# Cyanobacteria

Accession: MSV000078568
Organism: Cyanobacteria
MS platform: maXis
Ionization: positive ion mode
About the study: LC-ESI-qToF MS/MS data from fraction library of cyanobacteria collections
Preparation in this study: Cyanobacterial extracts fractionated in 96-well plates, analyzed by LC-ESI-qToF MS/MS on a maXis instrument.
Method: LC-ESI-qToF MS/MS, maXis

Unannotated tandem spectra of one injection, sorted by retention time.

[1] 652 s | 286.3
Mass | abundance
107.5 | 729
141.0 | 562
187.1 | 654
209.3 | 562
218.9 | 608
220.9 | 532
243.9 | 532
253.2 | 669
258.9 | 714
268.3 | 775
273.1 | 623
278.0 | 760
284.3 | 3130
284.3 | 608
286.1 | 699
286.2 | 806
286.3 | 10000

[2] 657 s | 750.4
Mass | abundance
206.0 | 344
227.0 | 1406
362.9 | 398
430.9 | 403
693.4 | 350
695.4 | 303
709.4 | 10000
710.4 | 4729
711.4 | 5620
712.0 | 320
712.4 | 2474
712.5 | 356
713.4 | 1306
746.8 | 315
747.9 | 546
750.4 | 386

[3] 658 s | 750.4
Mass | abundance
227.0 | 834
252.9 | 336
354.9 | 313
430.9 | 403
446.9 | 313
498.9 | 375
515.9 | 386
632.4 | 341
653.3 | 386
654.3 | 358
693.3 | 622
694.4 | 554
709.4 | 10000
710.4 | 5962
710.5 | 425
711.4 | 6123
711.5 | 409
712.4 | 3096
713.4 | 924
746.8 | 375
747.6 | 319
747.9 | 386
750.4 | 884

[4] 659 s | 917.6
Mass | abundance
51.3 | 2124
227.0 | 10000
252.9 | 1814
407.2 | 2035
415.3 | 1903
430.9 | 2124
501.3 | 1903
507.1 | 2168
512.9 | 1947
524.8 | 2345
579.3 | 2700
625.2 | 2389
633.2 | 1991
660.9 | 2080
671.5 | 1991
678.0 | 2035
714.8 | 2345
747.5 | 1903
776.6 | 2035
790.0 | 3230
826.8 | 1903
857.6 | 7080
859.6 | 2832
883.9 | 1903
891.2 | 1991
914.7 | 7036
917.6 | 2389
917.6 | 4160

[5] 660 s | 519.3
Mass | abundance
159.0 | 2612
226.3 | 1909
243.9 | 1909
252.9 | 2111
262.0 | 2161
270.3 | 2211
270.3 | 4121
273.6 | 2664
284.3 | 2061
297.1 | 2010
318.9 | 2512
323.7 | 1859
349.4 | 2312
352.9 | 1959
365.1 | 1959
402.0 | 2312
415.3 | 2161
443.3 | 2462
451.2 | 2312
457.4 | 2211
464.2 | 2261
502.4 | 2010
516.4 | 2010
516.5 | 1909
517.4 | 4373
517.4 | 2261
519.4 | 10000
519.6 | 2010

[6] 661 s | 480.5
Mass | abundance
159.0 | 740
166.3 | 807
172.7 | 588
216.9 | 740
217.2 | 706
227.0 | 1261
228.2 | 740
242.3 | 622
256.3 | 1008
270.3 | 555
282.3 | 740
344.1 | 605
344.2 | 857
344.9 | 823
345.9 | 689
348.4 | 638
365.9 | 638
382.6 | 605
416.9 | 622
422.1 | 622
447.8 | 790
477.5 | 622
478.8 | 622
479.0 | 605
480.5 | 10000
480.6 | 756

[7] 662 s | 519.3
Mass | abundance
135.5 | 5304
162.9 | 6063
182.9 | 5605
221.6 | 6063
227.4 | 7880
246.1 | 5908
250.1 | 5304
268.7 | 5456
270.3 | 3788
270.3 | 5759
282.3 | 7576
320.9 | 6670
330.9 | 6367
338.8 | 6670
473.0 | 6819
482.2 | 5908
488.3 | 5908
509.9 | 5456
516.5 | 5908
517.4 | 6670
517.5 | 6212
519.3 | 7880
519.3 | 5000
519.4 | 7123
519.5 | 10000

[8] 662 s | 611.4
Mass | abundance
55.7 | 5610
174.1 | 5122
174.1 | 5122
201.0 | 8413
218.9 | 4512
227.0 | 8413
255.2 | 5000
282.3 | 5366
283.3 | 4756
298.9 | 4878
310.3 | 5488
323.8 | 5366
336.9 | 7319
342.8 | 5488
355.2 | 6953
368.4 | 5488
379.9 | 4756
492.6 | 4878
498.3 | 5488
511.6 | 5244
540.9 | 6587
577.3 | 5000
577.9 | 6099
608.6 | 5854
609.0 | 5610
611.4 | 5366
611.4 | 10000
611.6 | 9268

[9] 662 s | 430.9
Mass | abundance
152.1 | 369
157.0 | 359
159.0 | 2153
161.6 | 504
173.0 | 349
184.9 | 446
184.9 | 436
201.2 | 427
227.0 | 10000
227.1 | 407
228.0 | 1367
229.0 | 718
245.0 | 456
294.9 | 562
296.1 | 349
311.3 | 485
320.9 | 407
321.9 | 436
362.9 | 660
369.2 | 446
428.3 | 495
428.8 | 592
429.3 | 931
429.3 | 427
429.3 | 349
431.2 | 436
431.3 | 533

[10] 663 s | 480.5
Mass | abundance
219.0 | 568
227.9 | 489
236.1 | 581
240.3 | 502
254.3 | 502
263.2 | 462
328.2 | 462
347.2 | 528
413.1 | 502
416.6 | 581
477.3 | 383
478.5 | 462
480.5 | 10000

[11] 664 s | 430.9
Mass | abundance
46.3 | 415
50.1 | 531
91.0 | 367
159.0 | 1545
182.9 | 396
210.7 | 377
221.0 | 377
227.0 | 10000
227.0 | 338
228.0 | 880
229.0 | 386
229.1 | 464
229.6 | 483
252.9 | 319
287.8 | 348
294.9 | 309
320.9 | 435
331.1 | 415
362.9 | 1092
386.7 | 493
388.8 | 348
389.8 | 483
427.2 | 483
428.3 | 676
428.3 | 386
429.3 | 541
431.2 | 551
431.3 | 444

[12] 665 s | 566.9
Mass | abundance
59.1 | 793
64.2 | 776
99.1 | 793
104.6 | 692
105.4 | 809
144.9 | 742
159.0 | 2175
161.0 | 1231
208.0 | 877
227.0 | 10000
294.9 | 2598
328.9 | 911
361.9 | 776
362.9 | 4756
363.0 | 944
430.9 | 6831
431.9 | 708
498.9 | 742
502.9 | 708
523.6 | 725
563.4 | 809
564.4 | 759
564.6 | 911
564.6 | 1248
564.9 | 1569
566.6 | 1686
566.6 | 911
566.9 | 708

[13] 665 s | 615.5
Mass | abundance
72.3 | 488
159.0 | 512
242.9 | 439
250.3 | 451
287.2 | 610
320.9 | 451
334.1 | 512
347.9 | 475
387.2 | 451
402.8 | 500
447.9 | 622
470.8 | 536
476.2 | 536
476.9 | 512
479.1 | 622
502.3 | 524
503.3 | 585
517.5 | 500
545.5 | 598
582.4 | 585
584.3 | 475
611.9 | 500
611.9 | 610
612.3 | 549
612.6 | 549
613.4 | 646
613.6 | 464
615.6 | 10000

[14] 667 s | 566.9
Mass | abundance
55.4 | 794
101.7 | 672
105.4 | 825
135.6 | 764
141.3 | 733
159.0 | 1924
186.1 | 1069
227.0 | 10000
228.0 | 977
260.9 | 718
268.3 | 672
283.3 | 687
294.9 | 2749
296.0 | 672
297.7 | 733
362.9 | 7222
363.9 | 1221
384.0 | 703
430.9 | 5254
431.9 | 1466
498.9 | 1115
512.1 | 672
520.6 | 1558
522.6 | 901
563.6 | 733
564.6 | 1023
565.3 | 748
566.6 | 825

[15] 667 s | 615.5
Mass | abundance
90.5 | 882
170.5 | 1022
183.1 | 782
205.0 | 902
342.2 | 782
349.2 | 1022
362.9 | 1122
379.9 | 742
401.1 | 922
421.8 | 822
502.3 | 701
547.8 | 822
549.4 | 922
550.5 | 1122
555.2 | 922
558.3 | 762
568.8 | 701
591.4 | 1122
595.4 | 882
605.3 | 962
613.0 | 721
613.6 | 782
613.9 | 681
615.2 | 742
615.4 | 1022
615.5 | 801
615.6 | 10000
615.7 | 1904

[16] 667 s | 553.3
Mass | abundance
159.0 | 679
200.2 | 663
227.0 | 1017
252.9 | 752
257.3 | 797
265.5 | 782
270.3 | 944
299.3 | 663
308.1 | 752
351.1 | 752
379.0 | 663
429.9 | 767
437.5 | 679
441.2 | 1504
464.5 | 767
497.3 | 10000
498.2 | 797
498.3 | 4365
499.3 | 1520
508.6 | 944
538.3 | 856
550.6 | 3613
551.1 | 723
551.6 | 693
551.6 | 959
551.7 | 708
553.4 | 1165
553.6 | 797

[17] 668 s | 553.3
Mass | abundance
441.2 | 416
497.3 | 10000
498.3 | 2720
499.3 | 671
550.6 | 1014
551.6 | 936
553.3 | 359
553.4 | 536
553.6 | 380

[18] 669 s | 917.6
Mass | abundance
141.0 | 2708
159.0 | 5210
196.2 | 2344
214.1 | 2708
227.0 | 10000
242.9 | 2240
269.1 | 2500
351.1 | 3438
352.1 | 2291
352.9 | 2344
425.2 | 2344
430.9 | 2761
480.2 | 2291
492.2 | 2448
504.3 | 2708
552.2 | 3176
580.3 | 3020
583.9 | 3801
607.3 | 2656
646.9 | 2448
678.0 | 4062
732.8 | 2291
745.5 | 2500
850.0 | 2551
857.6 | 2761
885.6 | 2917
913.7 | 2605
917.6 | 9321

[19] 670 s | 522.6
Mass | abundance
127.2 | 434
133.1 | 370
184.9 | 836
197.4 | 508
203.7 | 487
227.0 | 392
227.2 | 487
252.9 | 942
266.3 | 392
270.3 | 423
271.2 | 434
271.3 | 381
284.3 | 466
320.9 | 455
322.9 | 518
363.8 | 381
388.8 | 582
445.7 | 423
456.8 | 571
465.4 | 508
481.0 | 413
504.6 | 370
519.6 | 434
519.7 | 381
519.8 | 518
520.3 | 614
520.6 | 836
522.6 | 10000

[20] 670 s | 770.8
Mass | abundance
89.9 | 846
159.0 | 2769
193.1 | 981
218.5 | 884
227.0 | 10000
228.0 | 1404
284.9 | 1077
294.9 | 904
320.9 | 846
345.2 | 865
362.9 | 1230
379.9 | 789
401.2 | 1000
417.0 | 807
430.9 | 1597
473.1 | 1923
474.1 | 1135
475.3 | 942
494.0 | 942
498.9 | 3789
499.9 | 827
517.5 | 807
566.9 | 2559
634.9 | 2520
702.8 | 1270
702.9 | 807
706.6 | 2019
707.6 | 1000

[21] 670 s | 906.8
Mass | abundance
159.0 | 2252
226.9 | 969
227.0 | 10000
228.0 | 1621
242.9 | 1200
252.9 | 1158
283.3 | 927
333.1 | 1011
352.8 | 1031
362.9 | 2463
368.3 | 1158
430.9 | 927
498.9 | 2126
566.9 | 1621
591.3 | 1537
610.9 | 947
631.2 | 1411
634.9 | 1958
658.6 | 947
676.6 | 947
702.9 | 1537
724.7 | 1053
770.9 | 1432
811.5 | 905
838.8 | 1747
903.6 | 1053
904.6 | 1200
906.8 | 1305

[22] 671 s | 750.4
Mass | abundance
693.3 | 358
709.4 | 10000
710.4 | 5039
711.4 | 5894
712.4 | 2186
713.4 | 605
750.4 | 452

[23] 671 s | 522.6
Mass | abundance
179.7 | 425
184.9 | 620
197.4 | 470
215.0 | 452
228.9 | 381
237.0 | 381
242.3 | 328
243.9 | 408
252.9 | 381
286.9 | 310
294.2 | 488
310.3 | 319
321.9 | 355
341.0 | 310
346.8 | 328
388.8 | 585
436.5 | 319
455.2 | 346
456.8 | 532
480.5 | 372
492.6 | 399
504.3 | 319
506.3 | 328
518.0 | 417
519.4 | 328
519.8 | 337
520.6 | 940
522.6 | 10000

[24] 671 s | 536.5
Mass | abundance
63.4 | 542
149.9 | 404
200.9 | 414
226.3 | 444
230.0 | 483
231.0 | 414
240.3 | 562
246.7 | 375
268.3 | 414
270.3 | 395
271.3 | 375
280.5 | 404
284.3 | 661
285.3 | 404
289.2 | 385
318.8 | 434
336.9 | 533
355.3 | 454
442.6 | 454
453.8 | 868
484.5 | 434
492.6 | 404
494.5 | 759
520.6 | 799
533.2 | 513
533.9 | 404
534.6 | 533
536.6 | 10000

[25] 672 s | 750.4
Mass | abundance
693.3 | 412
709.4 | 10000
710.4 | 4365
711.4 | 5171
712.4 | 1863
713.4 | 406
750.4 | 357

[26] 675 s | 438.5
Mass | abundance
113.0 | 158
133.0 | 217
146.1 | 217
155.2 | 234
158.5 | 209
158.9 | 162
159.0 | 192
179.1 | 192
215.3 | 230
216.9 | 166
242.3 | 213
243.9 | 209
264.2 | 192
270.3 | 187
271.0 | 166
271.3 | 166
303.8 | 166
304.6 | 196
322.9 | 187
328.2 | 256
371.2 | 383
372.2 | 158
411.6 | 200
419.0 | 170
436.5 | 166
438.5 | 10000
438.8 | 200
438.8 | 179

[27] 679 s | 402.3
Mass | abundance
54.0 | 342
105.1 | 359
134.1 | 500
135.1 | 412
148.1 | 412
150.1 | 1323
184.9 | 386
191.2 | 351
200.9 | 342
220.2 | 351
233.5 | 403
263.1 | 359
266.0 | 640
268.4 | 386
268.9 | 359
273.1 | 473
283.3 | 544
291.0 | 386
340.9 | 517
371.2 | 429
374.4 | 438
380.9 | 307
400.2 | 316
400.3 | 386
402.1 | 342
402.2 | 438
402.3 | 386
402.4 | 10000

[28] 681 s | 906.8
Mass | abundance
159.0 | 1608
173.2 | 955
202.6 | 921
218.9 | 770
227.0 | 10000
247.9 | 754
257.0 | 787
294.9 | 1156
298.9 | 938
362.9 | 2144
405.3 | 837
430.9 | 1340
498.9 | 1156
505.2 | 754
538.2 | 1139
626.3 | 754
627.1 | 787
634.9 | 1692
635.9 | 1323
677.6 | 854
689.0 | 804
702.9 | 1658
702.9 | 888
708.8 | 837
770.9 | 3250
858.2 | 787
903.6 | 988
906.6 | 787

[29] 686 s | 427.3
Mass | abundance
157.0 | 941
158.1 | 941
159.0 | 1028
159.0 | 853
203.3 | 1248
213.2 | 809
226.9 | 788
227.0 | 10000
260.9 | 831
294.9 | 1116
311.3 | 1138
362.9 | 788
384.3 | 1006
385.2 | 766
424.4 | 1094
424.5 | 984
425.3 | 547
425.4 | 941
427.3 | 3982

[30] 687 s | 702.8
Mass | abundance
148.1 | 1083
149.1 | 945
159.0 | 4539
163.3 | 1060
227.0 | 7397
228.0 | 2305
292.0 | 898
294.9 | 1083
298.9 | 1014
350.1 | 1060
362.9 | 2466
366.9 | 1221
401.9 | 1060
430.9 | 10000
431.9 | 1405
462.8 | 991
466.8 | 1014
566.9 | 1705
632.7 | 1014
633.6 | 922
671.0 | 1175
698.5 | 1544
699.0 | 3940
699.5 | 6313
700.0 | 1083
700.5 | 1267
700.6 | 2028
702.5 | 922
